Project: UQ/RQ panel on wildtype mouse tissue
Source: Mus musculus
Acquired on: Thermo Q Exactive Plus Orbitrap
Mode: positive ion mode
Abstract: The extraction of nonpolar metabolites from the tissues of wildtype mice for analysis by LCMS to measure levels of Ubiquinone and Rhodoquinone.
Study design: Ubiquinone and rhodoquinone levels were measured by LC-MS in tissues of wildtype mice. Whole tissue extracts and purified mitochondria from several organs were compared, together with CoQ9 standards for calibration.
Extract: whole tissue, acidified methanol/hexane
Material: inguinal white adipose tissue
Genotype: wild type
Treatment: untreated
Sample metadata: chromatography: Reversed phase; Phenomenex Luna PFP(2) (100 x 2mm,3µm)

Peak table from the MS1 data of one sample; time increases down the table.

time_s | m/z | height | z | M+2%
477 | 725.534 | 1.6e4 | - | -
477 | 751.529 | 1.5e4 | - | -
478 | 658.514 | 2.4e4 | - | -
478 | 847.622 | 1.7e4 | - | -
479 | 786.576 | 1.8e4 | - | -
479 | 831.622 | 1.5e4 | - | -
479 | 945.722 | 2.4e4 | - | -
479 | 737.550 | 2.2e4 | - | -
479 | 827.594 | 2.0e4 | - | -
479 | 800.584 | 1.9e4 | - | -
479 | 950.684 | 1.8e4 | - | -
479 | 853.595 | 1.8e4 | - | -
479 | 838.617 | 1.7e4 | - | -
481 | 614.491 | 1.9e4 | - | -
481 | 760.576 | 1.7e4 | - | -
481 | 752.515 | 1.9e4 | - | -
481 | 795.591 | 1.6e4 | - | -
481 | 888.775 | 1.8e4 | - | -
481 | 810.551 | 1.8e4 | - | -
481 | 648.468 | 1.4e4 | - | -
481 | 859.686 | 1.7e4 | - | -
481 | 955.717 | 1.7e4 | - | -
481 | 827.609 | 1.9e4 | - | -
481 | 878.738 | 1.8e4 | - | -
481 | 635.462 | 1.7e4 | - | -
482 | 851.731 | 1.6e4 | - | -
482 | 864.646 | 2.6e4 | - | -
482 | 783.592 | 2.2e4 | - | -
482 | 874.802 | 2.5e4 | - | -
482 | 835.592 | 2.2e4 | 1 | -
482 | 879.759 | 2.2e4 | - | -
482 | 659.530 | 2.1e4 | - | -
482 | 838.633 | 1.8e4 | - | -
482 | 963.728 | 1.8e4 | - | -
482 | 816.661 | 1.5e4 | - | -
482 | 899.734 | 3.1e4 | - | -
482 | 926.697 | 2.9e4 | 2 | -
482 | 673.488 | 2.6e4 | - | -
482 | 793.587 | 2.2e4 | 1 | -
482 | 747.546 | 1.6e4 | - | -
